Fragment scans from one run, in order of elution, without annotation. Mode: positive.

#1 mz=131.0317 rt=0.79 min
Peak m/z:
85.0455,99.0050,113.9609,131.0306
norm. int.:
16,9,11,100

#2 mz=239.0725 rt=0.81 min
Peak m/z:
85.1003,97.0670,97.1061,114.1386,131.0293,133.0181,147.9966,152.9797,177.0000,220.1414,236.9425
norm. int.:
6,8,15,7,100,11,8,11,8,5,6

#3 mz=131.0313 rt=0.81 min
Peak m/z:
97.0313,99.0049,112.9944,113.9846,131.0322
norm. int.:
7,7,3,5,100

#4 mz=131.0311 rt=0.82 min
Peak m/z:
84.0756,89.0155,89.8791,112.9926,113.9875,131.0328
norm. int.:
5,9,3,11,14,100

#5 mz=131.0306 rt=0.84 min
Peak m/z:
99.0098,102.0964,112.9920,113.0608,131.0307
norm. int.:
7,11,4,13,100

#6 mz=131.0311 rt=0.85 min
Peak m/z:
84.0445,86.0921,99.0050,113.0601,131.0311
norm. int.:
8,7,26,18,100

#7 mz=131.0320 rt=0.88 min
Peak m/z:
75.0429,112.9880,113.9877,121.8403,131.0303
norm. int.:
7,17,7,3,100

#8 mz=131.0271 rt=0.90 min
Peak m/z:
89.0284,90.9716,113.9650,131.0304
norm. int.:
7,12,15,100

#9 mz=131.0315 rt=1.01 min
Peak m/z:
97.0261,131.0316
norm. int.:
6,100

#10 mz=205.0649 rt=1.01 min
Peak m/z:
75.0460,97.0667,99.0038,105.0172,117.0122,142.9614,157.0450,165.0326,175.0188,177.1347,187.0754,205.0648
norm. int.:
13,15,100,13,11,11,8,12,34,10,11,49

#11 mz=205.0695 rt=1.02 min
Peak m/z:
75.0439,99.0036,100.0753,113.9633,117.0130,141.9793,151.0789,175.0229,189.0414,205.0673
norm. int.:
20,100,13,10,12,16,20,97,13,80

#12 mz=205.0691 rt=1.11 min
Peak m/z:
99.0050,115.0045,117.0126,121.0995,133.0139,146.9827,149.0591,155.0279,167.0330,175.0160,186.0707
norm. int.:
100,7,7,12,8,12,12,8,14,35,13

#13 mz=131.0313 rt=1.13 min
Peak m/z:
99.0066,102.0886,112.9913,131.0320
norm. int.:
22,5,10,100

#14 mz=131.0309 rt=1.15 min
Peak m/z:
85.0628,86.0987,100.0032,112.0754,112.9926,113.0591,131.0306
norm. int.:
18,11,19,7,22,15,100

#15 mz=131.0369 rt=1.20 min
Peak m/z:
99.0059,112.0130,112.9859,113.0596
norm. int.:
89,93,67,100

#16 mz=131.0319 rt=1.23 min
Peak m/z:
95.0850,112.9867,113.0594,131.0329
norm. int.:
6,7,14,100

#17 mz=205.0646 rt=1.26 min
Peak m/z:
87.9629,99.0051,109.0998,111.0778,130.9983,132.0088,151.0286,153.9598,155.0240,169.0841,175.0217,177.9622,181.9524,188.0994,205.0661
norm. int.:
11,100,14,8,11,9,8,10,7,6,53,7,16,5,12

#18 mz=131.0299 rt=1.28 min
Peak m/z:
75.9685,112.0756,113.0585,113.9652,131.0325
norm. int.:
5,11,9,8,100

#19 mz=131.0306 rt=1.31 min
Peak m/z:
99.0035,112.9915,113.0556,117.0075,131.0307
norm. int.:
10,11,7,11,100

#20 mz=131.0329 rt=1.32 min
Peak m/z:
84.0768,85.0683,102.0937,112.0769,112.9911,131.0289
norm. int.:
7,10,8,5,8,100

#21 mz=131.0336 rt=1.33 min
Peak m/z:
84.9615,113.0619,122.0191
norm. int.:
97,100,84

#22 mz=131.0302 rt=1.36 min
Peak m/z:
86.0947,99.0049,102.0931,112.0768,114.0600,131.0329
norm. int.:
19,15,22,16,13,100

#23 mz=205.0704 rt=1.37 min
Peak m/z:
81.0296,99.0045,126.0583,144.0629,149.0208,157.0463,167.0266,169.0024,174.9986,175.0209,187.0251,187.1327,193.9923,205.0676
norm. int.:
13,100,15,13,14,38,12,12,13,47,10,15,12,89

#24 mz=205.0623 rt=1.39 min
Peak m/z:
81.0287,99.0044,117.0155,125.0397,130.1655,132.0092,137.0186,156.0370,169.0638,175.0190,187.0871
norm. int.:
15,100,32,17,5,20,16,15,14,55,14

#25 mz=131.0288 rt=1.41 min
Peak m/z:
102.9717,113.0567,113.9595,131.0327
norm. int.:
15,27,12,100

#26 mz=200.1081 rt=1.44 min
Peak m/z:
91.0397,97.0647,100.0451,100.0715,171.1141,183.1002,183.1299
norm. int.:
100,12,5,15,9,10,10

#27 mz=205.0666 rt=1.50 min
Peak m/z:
99.0068,132.0113,141.0886,157.0473,164.0671,169.0842,175.0221,176.0182,183.0003,186.9557,189.1103,192.0259,205.0690
norm. int.:
100,18,15,16,11,11,26,7,11,11,9,22,44

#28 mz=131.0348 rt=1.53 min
Peak m/z:
84.0549,100.0373,102.9728,112.0772,131.0311
norm. int.:
9,10,9,9,100

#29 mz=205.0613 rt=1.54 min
Peak m/z:
99.0070,147.0203,165.9903,175.0210,175.9762,181.9492,187.9436,188.9773
norm. int.:
100,11,12,47,10,10,10,16

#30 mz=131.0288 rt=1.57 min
Peak m/z:
99.0099,112.0735,113.9843,131.0313
norm. int.:
22,17,14,100

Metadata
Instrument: maXis
Run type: blank
Project: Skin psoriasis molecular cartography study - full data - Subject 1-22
